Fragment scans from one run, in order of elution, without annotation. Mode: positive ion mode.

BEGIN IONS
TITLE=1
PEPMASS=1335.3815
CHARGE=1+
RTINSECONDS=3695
759.0256 325
773.4513 425
779.0607 531
832.6343 384
956.8966 821
970.8770 435
1033.3062 356
1087.1151 331
1160.1481 369
1187.2177 531
1221.3370 465
1272.6096 424
1281.7134 501
1317.2446 999
END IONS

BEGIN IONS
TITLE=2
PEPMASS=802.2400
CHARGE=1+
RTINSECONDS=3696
184.0147 999
185.0161 48
639.7850 52
660.6868 644
661.7043 200
678.7013 95
742.5344 53
743.5791 64
759.5850 383
783.8727 117
784.8040 78
END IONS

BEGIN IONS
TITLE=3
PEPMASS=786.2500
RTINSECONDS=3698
184.0291 999
184.8749 53
503.1160 41
601.5626 63
602.6587 77
644.7253 160
645.5740 65
725.6377 91
726.5725 729
727.6685 239
767.8083 107
769.0183 49
END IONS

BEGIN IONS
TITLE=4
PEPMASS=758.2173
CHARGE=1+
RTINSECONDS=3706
149.0441 708
184.0722 309
221.0831 438
225.0416 330
239.0936 207
281.0497 826
285.0082 157
299.0603 999
341.0161 504
344.9745 219
355.0680 455
359.0268 759
415.0346 563
429.0867 157
END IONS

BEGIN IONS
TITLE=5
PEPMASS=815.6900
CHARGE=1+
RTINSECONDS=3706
184.0142 999
184.9916 117
796.7300 83
797.7670 171
END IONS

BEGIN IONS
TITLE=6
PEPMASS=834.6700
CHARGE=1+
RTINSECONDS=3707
446.4095 66
649.6722 83
652.7538 47
747.5507 43
774.6713 171
775.6589 147
776.6844 999
END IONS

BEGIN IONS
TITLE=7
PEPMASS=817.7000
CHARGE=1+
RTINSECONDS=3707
124.9993 78
184.0725 999
185.0762 224
186.0769 106
END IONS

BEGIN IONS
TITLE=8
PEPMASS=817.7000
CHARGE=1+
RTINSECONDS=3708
184.0111 999
184.9748 230
186.0155 59
758.6127 44
798.8556 110
799.8198 126
END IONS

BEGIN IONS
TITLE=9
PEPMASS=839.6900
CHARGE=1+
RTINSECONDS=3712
184.0366 238
654.6603 92
778.7631 90
779.7413 999
780.6989 309
821.7889 61
END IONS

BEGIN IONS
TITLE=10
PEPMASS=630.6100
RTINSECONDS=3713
264.3167 784
264.9789 67
282.3257 80
600.7296 182
612.6827 999
613.7385 42
END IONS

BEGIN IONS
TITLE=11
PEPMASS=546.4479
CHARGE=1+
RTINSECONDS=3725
447.3245 999
483.2953 71
501.3719 43
511.3639 54
528.5464 341
529.3933 376
END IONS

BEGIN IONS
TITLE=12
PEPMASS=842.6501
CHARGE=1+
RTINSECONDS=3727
183.9945 374
185.0549 71
194.9127 85
630.7789 70
655.7150 77
656.5982 84
657.6629 999
757.6444 76
782.6829 79
783.6849 153
784.7441 111
824.0549 50
824.8253 227
825.9381 62
END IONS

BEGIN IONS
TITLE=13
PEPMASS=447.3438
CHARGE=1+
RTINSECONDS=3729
99.1201 165
141.0833 654
149.0020 61
289.1042 999
307.1963 285
431.0800 76
END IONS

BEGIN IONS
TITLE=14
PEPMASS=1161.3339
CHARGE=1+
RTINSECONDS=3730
281.0805 114
341.0503 159
355.1480 636
356.1268 177
357.1319 152
429.1071 467
430.0685 192
431.0870 224
503.1983 177
505.2365 152
1111.4639 69
1112.7095 183
1113.4402 999
1127.3544 516
END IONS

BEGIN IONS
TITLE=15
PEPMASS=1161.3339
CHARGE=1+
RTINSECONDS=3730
281.0220 112
341.0242 90
342.1713 63
355.0946 438
356.0768 163
429.1040 542
430.1728 280
445.1671 93
446.2073 61
503.2108 130
504.1989 186
1111.5248 353
1112.3081 999
1126.3560 502
END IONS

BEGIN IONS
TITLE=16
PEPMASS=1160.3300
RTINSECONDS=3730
267.0045 75
280.9838 148
340.9608 145
355.0782 522
371.1281 67
429.0493 671
445.1231 99
503.1018 224
577.0804 69
1095.2504 57
1111.1642 999
1125.3602 379
END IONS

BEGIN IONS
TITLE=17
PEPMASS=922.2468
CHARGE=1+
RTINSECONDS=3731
207.0583 61
237.1169 999
281.0915 48
311.1430 142
341.0488 50
355.1176 115
371.1192 93
385.2319 49
429.1610 96
445.1233 65
459.1439 52
519.1835 49
533.1733 56
607.2124 85
END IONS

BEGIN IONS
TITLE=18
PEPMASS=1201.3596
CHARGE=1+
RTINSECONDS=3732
355.0739 292
430.5081 364
525.3729 424
794.5781 357
838.7738 264
872.4950 763
917.5690 321
920.7400 403
1012.3431 589
1058.0609 319
1169.0443 263
1182.2311 806
1183.2842 999
1183.9922 398
END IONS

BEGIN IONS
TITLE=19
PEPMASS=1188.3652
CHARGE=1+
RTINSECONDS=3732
281.0735 418
282.1023 130
341.1334 240
342.0607 181
355.0853 999
356.0666 318
371.1408 261
429.0486 865
430.1198 579
445.2202 152
503.1753 300
504.1705 326
1112.3232 592
1126.4701 252
END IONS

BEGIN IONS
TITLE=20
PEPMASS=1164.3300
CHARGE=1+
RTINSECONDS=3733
282.0249 61
343.0521 79
355.1569 180
356.0469 91
357.1120 167
358.0648 66
429.0618 220
430.1020 150
431.1290 215
432.0507 95
503.1655 80
505.0889 84
1115.2235 999
1129.3121 266
END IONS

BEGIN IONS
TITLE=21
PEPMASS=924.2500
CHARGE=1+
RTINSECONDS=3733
92.0662 59
103.0878 44
142.0958 49
159.9557 49
175.9190 46
237.0779 999
238.0782 249
239.0747 186
242.8722 55
311.0988 68
316.9834 54
386.3883 46
740.5391 48
864.3830 53
END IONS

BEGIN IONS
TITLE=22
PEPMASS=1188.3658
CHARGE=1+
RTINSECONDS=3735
267.0560 60
281.0143 301
325.1646 51
341.0775 237
355.0549 719
369.0354 48
371.2563 86
429.0157 999
445.1312 52
503.1210 460
1109.5759 58
1110.6974 77
1111.4407 215
1125.4945 105
END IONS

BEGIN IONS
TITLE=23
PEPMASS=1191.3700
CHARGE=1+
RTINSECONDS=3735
341.0211 320
342.0463 261
355.1524 978
356.0721 796
357.0270 921
358.0613 354
429.1439 999
430.0565 814
431.0793 490
432.1826 355
503.1093 290
504.2024 372
1114.3141 659
1128.2239 858
END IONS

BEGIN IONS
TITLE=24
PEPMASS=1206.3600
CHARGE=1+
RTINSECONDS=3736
558.4655 508
629.8024 870
865.5542 401
895.9219 688
904.3666 732
915.7560 680
1014.2959 617
1038.3027 443
1064.8698 430
1076.1447 491
1111.3445 365
1146.4171 999
1187.9017 995
1190.4504 761
END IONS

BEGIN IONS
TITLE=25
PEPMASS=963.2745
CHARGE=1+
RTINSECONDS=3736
653.8509 195
681.5784 215
757.9789 271
843.7145 197
844.6532 251
856.0522 327
873.5776 316
889.0469 259
902.7155 231
903.7766 578
927.0693 357
928.0272 414
944.8857 575
945.8593 999
END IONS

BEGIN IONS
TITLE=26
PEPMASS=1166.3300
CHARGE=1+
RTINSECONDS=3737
120.9246 835
156.9373 706
200.7794 718
331.2208 886
348.8880 721
388.7203 701
629.1849 709
739.2841 706
752.6078 886
823.1111 835
869.2684 752
948.4956 814
982.9213 849
1150.2629 999
END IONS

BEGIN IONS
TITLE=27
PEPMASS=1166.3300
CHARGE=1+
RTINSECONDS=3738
355.1864 143
357.0819 348
358.1122 173
359.0419 161
430.0794 153
431.1368 225
432.1808 272
433.2437 158
505.1909 210
507.2604 131
1116.7042 371
1117.3546 999
1130.6111 145
1131.4852 402
END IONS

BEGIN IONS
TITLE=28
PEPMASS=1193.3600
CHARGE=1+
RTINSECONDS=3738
283.0674 249
355.1329 610
356.0835 993
357.1042 485
429.2811 474
430.2653 555
431.2141 999
432.1174 486
433.1013 226
505.2461 266
506.0839 451
1115.4017 283
1116.2203 652
1130.5157 401
END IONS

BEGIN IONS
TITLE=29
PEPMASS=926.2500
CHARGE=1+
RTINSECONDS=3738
237.0511 999
238.0148 416
239.0779 485
240.0460 121
241.0952 91
311.1165 109
312.0524 94
313.0576 163
357.2625 78
373.1577 146
447.1619 74
461.2787 112
866.7073 144
907.8491 136
END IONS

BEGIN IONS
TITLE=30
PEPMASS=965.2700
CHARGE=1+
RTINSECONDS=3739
485.3887 198
551.5302 225
619.8662 148
621.6494 185
667.2709 186
704.5999 151
803.2173 243
812.8213 314
852.0310 231
870.9691 195
878.2657 161
935.6188 190
947.0566 364
947.9811 999
END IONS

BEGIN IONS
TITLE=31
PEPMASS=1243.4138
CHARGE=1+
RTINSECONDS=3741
617.2953 341
926.8186 456
970.9885 327
1025.9470 421
1027.6409 437
1067.9850 322
1126.0873 679
1148.4104 349
1149.3434 664
1155.9479 513
1160.9939 999
1162.0020 339
1214.5978 690
1226.3390 352
END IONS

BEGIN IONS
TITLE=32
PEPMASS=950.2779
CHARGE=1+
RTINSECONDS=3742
552.6531 216
590.6515 249
667.4697 167
747.0830 144
750.7781 211
756.7096 275
810.8522 271
886.8673 343
889.9355 391
890.6752 142
891.9243 337
914.6682 149
931.9828 999
932.8759 741
END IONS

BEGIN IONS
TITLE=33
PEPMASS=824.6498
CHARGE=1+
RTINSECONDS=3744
183.9887 727
683.6210 999
764.6365 235
765.6122 244
END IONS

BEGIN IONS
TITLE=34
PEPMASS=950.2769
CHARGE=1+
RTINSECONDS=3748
236.9904 196
681.2747 50
902.6273 123
903.2709 999
933.9751 93
END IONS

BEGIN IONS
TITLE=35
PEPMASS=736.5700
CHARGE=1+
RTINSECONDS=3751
184.0723 999
185.0760 253
186.0767 109
END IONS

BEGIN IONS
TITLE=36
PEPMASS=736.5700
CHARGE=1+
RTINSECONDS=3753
183.9914 999
184.9936 286
186.0030 117
612.5957 71
691.5350 61
END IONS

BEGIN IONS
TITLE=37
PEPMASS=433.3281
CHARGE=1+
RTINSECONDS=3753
98.9838 999
149.0224 414
208.9518 133
210.9490 157
END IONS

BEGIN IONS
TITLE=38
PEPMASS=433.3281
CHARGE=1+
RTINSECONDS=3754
85.0603 297
99.1002 143
127.0722 633
141.0870 719
149.0207 159
275.0870 970
289.0541 999
293.1323 272
307.1879 234
320.9252 574
322.9439 381
345.0470 83
415.3464 189
424.8989 81
END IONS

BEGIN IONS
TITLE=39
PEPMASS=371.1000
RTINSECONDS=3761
116.9675 263
149.0441 47
195.0348 999
266.9975 53
268.9483 82
285.0081 320
310.9955 62
355.0680 135
END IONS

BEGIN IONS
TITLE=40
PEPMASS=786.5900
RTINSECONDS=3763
184.0047 999
390.2625 69
391.2821 89
392.2926 83
393.3067 63
394.3119 41
601.5554 75
602.5681 47
645.6462 411
725.6313 44
726.5588 499
727.5414 250
767.7495 83
768.7285 118
END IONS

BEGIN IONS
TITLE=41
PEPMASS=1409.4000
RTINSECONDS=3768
409.2289 255
570.3614 904
634.5361 167
898.8199 764
1063.7073 999
1235.8099 592
1239.2126 339
1277.1003 941
1392.1753 265
END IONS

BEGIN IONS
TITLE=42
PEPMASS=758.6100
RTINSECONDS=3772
184.0048 218
281.0406 59
339.2886 65
364.2950 417
367.3433 280
390.2999 146
392.3304 999
395.3743 163
420.3477 365
503.1541 51
617.7137 76
698.5912 48
699.6246 100
740.6809 295
END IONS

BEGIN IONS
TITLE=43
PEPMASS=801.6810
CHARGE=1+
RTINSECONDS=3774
183.9588 999
660.7267 154
783.7455 217
END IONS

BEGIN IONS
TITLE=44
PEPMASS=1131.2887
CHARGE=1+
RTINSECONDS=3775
266.8481 266
281.0840 312
341.0042 539
355.0947 999
357.0674 268
371.0513 823
372.0360 391
373.1295 343
429.1567 278
430.1516 350
431.0910 240
445.1425 769
446.1396 304
447.1861 267
END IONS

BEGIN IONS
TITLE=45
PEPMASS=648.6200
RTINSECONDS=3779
603.5930 41
612.6598 40
630.6806 999
631.5928 91
END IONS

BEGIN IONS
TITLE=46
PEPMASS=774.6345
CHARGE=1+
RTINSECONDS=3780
184.0296 999
390.2902 46
633.6566 666
650.6383 50
731.6243 121
756.7452 106
END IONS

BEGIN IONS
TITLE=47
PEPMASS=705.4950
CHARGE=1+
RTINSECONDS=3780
184.0722 122
327.0765 999
453.2167 979
579.3567 602
705.4963 173
END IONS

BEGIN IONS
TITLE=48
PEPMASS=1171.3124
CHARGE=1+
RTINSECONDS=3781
759.7952 282
811.7476 366
835.8903 224
842.1406 204
881.3562 260
898.8705 297
1060.8032 219
1096.7656 203
1111.9938 261
1113.2819 317
1126.9009 999
1137.1677 483
1154.0403 685
1155.2052 236
END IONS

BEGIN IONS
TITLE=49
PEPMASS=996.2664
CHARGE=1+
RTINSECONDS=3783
237.0435 999
281.0923 54
311.0732 167
341.1226 58
355.0721 136
371.2035 96
385.1798 57
429.1940 92
445.2335 62
459.2000 71
533.2546 54
607.2003 57
681.2172 77
978.0509 74
END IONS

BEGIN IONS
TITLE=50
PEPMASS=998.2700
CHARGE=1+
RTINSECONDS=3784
237.0078 999
238.0203 326
239.0800 178
311.0769 148
355.0333 98
356.1564 67
371.0826 67
373.2699 58
429.2012 68
430.2333 67
505.1245 73
835.8224 256
836.8491 183
979.9933 97
END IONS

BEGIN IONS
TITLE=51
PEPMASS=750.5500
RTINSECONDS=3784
184.0722 939
185.0758 206
186.0765 78
579.3564 221
626.5809 308
705.4964 999
END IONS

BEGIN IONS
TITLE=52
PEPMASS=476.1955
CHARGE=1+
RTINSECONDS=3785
100.1117 326
149.0440 999
167.0540 180
207.0303 94
211.7592 49
221.0829 754
225.0417 831
239.0935 365
254.7598 52
281.0496 312
295.1013 131
299.0602 410
369.9013 57
403.3268 53
END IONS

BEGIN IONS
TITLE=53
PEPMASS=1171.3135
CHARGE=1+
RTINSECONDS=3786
522.3441 162
813.8179 144
881.0023 184
919.6874 155
996.8510 203
1001.0436 166
1041.6027 161
1084.1694 180
1110.9749 228
1111.9059 616
1125.8931 999
1127.0184 192
1153.0763 835
1154.0930 291
END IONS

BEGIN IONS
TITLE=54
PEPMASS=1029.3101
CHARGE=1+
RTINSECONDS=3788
163.0594 47
223.0616 80
237.0777 999
238.0783 442
239.0742 263
END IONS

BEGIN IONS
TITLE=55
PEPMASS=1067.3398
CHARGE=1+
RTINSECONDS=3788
417.3471 294
512.5067 327
827.8120 195
885.2135 160
918.8550 183
953.9685 198
956.5538 280
1009.6541 220
1011.6937 999
1012.6958 313
1020.7170 254
1037.9020 318
1050.1801 190
1051.1813 650
END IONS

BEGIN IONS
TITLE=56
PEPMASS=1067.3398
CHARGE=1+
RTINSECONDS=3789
430.2968 589
602.8929 404
757.6968 644
759.6970 528
785.6431 439
807.6779 489
955.6125 612
996.1852 475
1005.0801 508
1007.0120 473
1011.8098 999
1032.0172 478
1048.7227 789
1049.6974 482
END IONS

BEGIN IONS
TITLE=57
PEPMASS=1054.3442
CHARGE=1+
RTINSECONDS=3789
355.1412 45
402.2693 71
429.2602 52
503.1518 40
607.3500 51
755.3566 54
837.9181 49
849.8752 44
977.2684 999
994.2242 91
1005.5542 63
1035.8848 138
1036.8898 128
END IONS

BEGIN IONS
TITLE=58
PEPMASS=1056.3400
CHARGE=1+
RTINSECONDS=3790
253.0835 71
533.3804 75
577.2621 112
649.7885 83
726.0118 93
770.0039 68
785.0419 69
818.0835 94
978.5898 393
979.4320 999
1007.5403 127
1030.0999 135
1038.3380 330
1039.7644 75
END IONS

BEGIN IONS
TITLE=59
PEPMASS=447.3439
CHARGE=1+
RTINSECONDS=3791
85.1085 154
99.0779 166
141.1102 718
148.9767 63
289.0936 999
307.1764 329
431.1114 105
END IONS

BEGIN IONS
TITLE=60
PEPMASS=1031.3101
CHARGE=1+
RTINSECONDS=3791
163.0594 60
223.0631 62
237.0779 999
238.0785 461
239.0745 569
240.0758 147
311.0965 52
END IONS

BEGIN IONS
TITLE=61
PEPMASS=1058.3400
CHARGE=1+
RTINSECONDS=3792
650.5527 223
651.6578 536
652.7150 246
806.5201 146
894.6636 168
904.0520 172
976.9587 144
978.6075 117
980.3186 161
981.4276 999
999.8702 150
1026.6622 285
1040.2363 549
1040.9996 361
END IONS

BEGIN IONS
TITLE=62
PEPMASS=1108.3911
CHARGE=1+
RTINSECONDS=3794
312.7964 187
657.7040 224
771.6068 257
788.0341 159
793.5337 216
811.8208 245
940.2949 226
1036.4591 224
1052.0859 497
1077.9064 183
1080.8284 177
1091.0228 285
1092.1378 999
1093.3104 162
END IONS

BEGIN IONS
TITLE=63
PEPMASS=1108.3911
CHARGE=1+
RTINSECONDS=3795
697.3741 242
771.5543 271
835.8251 569
836.7694 284
955.8217 244
1033.9675 321
1047.9250 478
1050.4476 274
1071.9941 244
1073.0739 255
1079.4961 279
1090.0546 999
1091.0973 974
1092.0784 263
END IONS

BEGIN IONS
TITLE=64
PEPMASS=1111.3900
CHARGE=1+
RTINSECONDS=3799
641.3505 419
810.6860 309
811.9299 331
816.1161 537
820.6841 357
824.5155 436
847.8350 319
859.2087 378
1027.2040 501
1052.1084 614
1067.0347 289
1076.3414 252
1093.3063 849
1094.1482 999
END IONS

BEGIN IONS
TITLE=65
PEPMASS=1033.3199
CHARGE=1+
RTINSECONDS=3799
239.0326 45
982.4055 46
983.5240 121
984.3407 999
END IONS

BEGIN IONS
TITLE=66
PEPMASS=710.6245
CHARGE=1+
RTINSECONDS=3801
409.4279 107
410.3880 218
411.3950 193
437.4092 107
438.4683 108
439.4902 127
576.5929 116
577.6528 325
605.6877 159
609.5510 67
664.6354 137
665.5481 999
692.7529 108
693.7744 175
END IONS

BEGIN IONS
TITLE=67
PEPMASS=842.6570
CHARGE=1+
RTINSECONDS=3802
184.0029 999
657.6542 213
757.6531 87
782.7064 45
783.6564 55
784.7773 51
824.8536 52
END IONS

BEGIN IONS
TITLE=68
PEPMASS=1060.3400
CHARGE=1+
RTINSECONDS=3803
586.9268 191
633.9321 204
654.7543 192
666.4688 192
741.8820 265
865.7632 187
954.9382 285
983.3751 532
1001.6932 344
1007.9333 215
1016.2057 200
1024.0814 211
1042.0566 999
1043.0298 658
END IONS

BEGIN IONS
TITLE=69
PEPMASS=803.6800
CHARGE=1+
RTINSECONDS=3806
184.0110 999
184.9818 238
185.9739 100
662.6967 290
744.5956 42
759.6381 121
760.5994 154
784.8901 113
785.7820 229
END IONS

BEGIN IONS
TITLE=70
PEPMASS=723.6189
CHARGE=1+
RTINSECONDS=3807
184.0110 148
577.6379 73
582.6322 69
599.5582 999
625.5856 398
649.6058 100
660.6110 126
663.5536 113
664.5458 128
667.6461 70
678.5529 86
680.5615 57
705.5786 399
706.5469 313
END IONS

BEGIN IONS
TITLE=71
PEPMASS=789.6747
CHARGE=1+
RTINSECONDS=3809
184.0447 999
185.0308 161
606.6440 327
650.6877 76
667.8152 44
END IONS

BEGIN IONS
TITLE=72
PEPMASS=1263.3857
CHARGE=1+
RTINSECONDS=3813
280.9891 222
282.0436 233
283.3474 177
325.3503 216
355.1433 428
356.1938 174
429.1088 999
430.1992 451
503.2426 329
505.2665 173
577.1643 196
1187.5676 187
1201.4307 461
1246.0343 316
END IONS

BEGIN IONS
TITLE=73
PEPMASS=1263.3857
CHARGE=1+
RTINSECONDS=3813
281.1411 287
282.1238 259
340.9977 601
355.1054 999
356.1931 486
415.0180 231
429.2047 803
445.1533 358
503.2520 783
651.5922 247
874.2683 214
1185.9243 322
1200.4905 371
1245.0858 263
END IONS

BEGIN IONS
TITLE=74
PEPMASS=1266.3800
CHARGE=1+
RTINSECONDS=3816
281.1714 740
327.0604 413
355.1228 819
356.0866 708
359.0892 382
417.0856 401
429.1739 725
430.2516 591
431.1162 971
505.2049 539
1115.3922 378
1187.9255 428
1189.3086 440
1203.3290 999
END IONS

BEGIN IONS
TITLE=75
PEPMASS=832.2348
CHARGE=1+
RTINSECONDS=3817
149.0443 947
167.0547 225
184.0725 203
221.0835 852
225.0419 495
239.0939 427
281.0501 736
285.0085 999
299.0606 991
341.0165 305
344.9750 366
355.0686 907
359.0273 493
400.9833 242
END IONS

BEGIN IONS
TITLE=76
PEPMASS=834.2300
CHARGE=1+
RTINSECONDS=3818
149.0440 589
184.0722 355
221.0830 595
225.0417 276
239.0932 275
281.0496 411
285.0081 321
299.0601 524
300.0603 192
301.0574 214
355.0679 999
356.0686 519
357.0655 655
359.0264 214
END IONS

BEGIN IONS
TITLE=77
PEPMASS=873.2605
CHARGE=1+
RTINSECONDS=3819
184.0301 169
503.5641 78
599.5842 658
687.6804 191
688.7444 180
689.7163 82
731.7355 132
732.7642 126
813.6689 999
814.7262 392
829.7009 273
837.0712 127
854.8929 317
855.8032 339
END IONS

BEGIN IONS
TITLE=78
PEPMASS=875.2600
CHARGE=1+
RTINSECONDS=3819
600.6592 58
601.6244 105
733.6757 989
734.7085 741
751.6670 130
752.7645 107
815.6733 58
829.9781 57
831.6731 999
832.6459 631
END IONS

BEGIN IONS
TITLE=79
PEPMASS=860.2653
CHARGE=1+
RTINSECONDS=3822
355.0779 238
653.4651 154
674.5481 743
675.5798 553
677.6558 149
772.6476 504
773.6289 360
800.6044 339
801.5929 999
803.5388 536
804.3915 432
817.7328 150
841.7988 371
842.7870 306
END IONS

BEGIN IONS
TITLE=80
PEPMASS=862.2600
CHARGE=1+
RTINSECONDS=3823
184.0524 85
207.9782 81
578.3822 82
655.7510 83
676.5540 141
677.6078 235
678.5925 74
720.7373 73
764.7758 128
775.6241 405
801.6967 101
802.8029 999
803.7242 530
843.9780 172
END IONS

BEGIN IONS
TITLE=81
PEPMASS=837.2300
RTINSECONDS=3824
280.9994 65
282.0142 56
283.0167 93
355.0636 181
356.0654 221
357.0496 415
358.0344 266
359.0431 156
505.1327 56
506.1666 65
651.6595 80
776.7937 84
777.6672 999
778.6270 601
END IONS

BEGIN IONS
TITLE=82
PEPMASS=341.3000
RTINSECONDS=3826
81.0693 152
95.1298 268
109.1051 213
111.0935 218
123.0642 183
137.0773 175
151.1091 110
249.2534 135
267.3053 553
281.3115 72
285.2635 999
323.2589 126
325.0907 117
341.2960 326
END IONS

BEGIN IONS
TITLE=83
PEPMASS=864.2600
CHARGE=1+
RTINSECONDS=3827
109.1010 112
120.9658 70
124.9985 71
139.9411 72
146.9810 817
149.0689 77
184.0719 999
207.9964 120
231.2284 80
376.1865 79
461.8902 75
659.5882 134
671.2260 74
754.3309 83
END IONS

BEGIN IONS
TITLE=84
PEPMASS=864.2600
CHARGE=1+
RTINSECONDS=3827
184.0472 45
678.6868 51
679.6157 54
681.6522 178
804.7261 187
805.6270 999
806.4901 49
818.7423 72
845.8317 51
END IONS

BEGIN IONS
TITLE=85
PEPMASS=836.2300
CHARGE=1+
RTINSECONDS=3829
146.9810 145
149.0440 320
221.0828 241
281.0494 172
299.0599 206
301.0570 208
355.0678 287
356.0685 277
357.0656 487
358.0654 159
361.0244 134
652.5959 999
653.6000 345
776.5872 293
END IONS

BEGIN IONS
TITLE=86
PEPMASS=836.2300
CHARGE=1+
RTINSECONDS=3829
281.0232 77
282.0706 65
283.0313 94
355.0767 245
356.0734 247
357.0681 456
358.0660 190
359.0501 127
431.1143 65
505.2026 61
651.6570 98
652.6970 52
776.6526 999
777.6570 497
END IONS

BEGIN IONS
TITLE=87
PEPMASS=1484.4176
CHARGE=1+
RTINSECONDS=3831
736.8391 395
750.7836 384
779.8511 270
858.5093 745
862.5001 341
880.7195 453
919.5724 383
969.0267 578
970.0991 269
1136.4438 280
1412.0320 255
1441.5714 218
1467.1395 999
1468.7897 324
END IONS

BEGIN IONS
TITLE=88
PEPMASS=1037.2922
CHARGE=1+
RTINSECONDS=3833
241.0649 206
402.3450 303
412.4088 256
430.3528 500
727.6779 380
755.5354 380
756.5640 343
833.9224 214
979.9111 233
991.0629 262
1001.7843 304
1019.1196 943
1019.8894 999
1020.9073 369
END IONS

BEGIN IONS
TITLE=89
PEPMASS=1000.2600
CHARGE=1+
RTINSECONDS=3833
223.0614 44
237.0776 999
238.0784 384
239.0742 420
240.0736 71
END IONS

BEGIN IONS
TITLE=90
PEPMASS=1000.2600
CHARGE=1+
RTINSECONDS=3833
207.0550 87
237.0033 999
237.9720 590
239.0108 666
240.0046 138
311.0817 113
312.1479 88
341.0691 99
355.1258 89
357.0445 180
371.1115 100
373.1482 127
385.0933 87
838.6581 95
END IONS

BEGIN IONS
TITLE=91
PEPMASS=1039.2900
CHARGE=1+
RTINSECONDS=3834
461.4731 201
581.6898 124
756.6284 129
835.7698 285
843.8873 120
858.8301 157
918.4083 143
951.0435 180
964.9812 295
979.8335 238
1005.0764 125
1011.1295 152
1021.2189 999
1022.1323 414
END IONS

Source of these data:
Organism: Mus musculus
Acquired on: LTQ Orbitrap Velos
Time: 7 days
Method: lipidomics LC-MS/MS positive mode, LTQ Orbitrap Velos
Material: lung
Data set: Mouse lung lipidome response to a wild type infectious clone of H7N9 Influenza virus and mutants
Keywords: omics, lipidomics, H7N9
Accession: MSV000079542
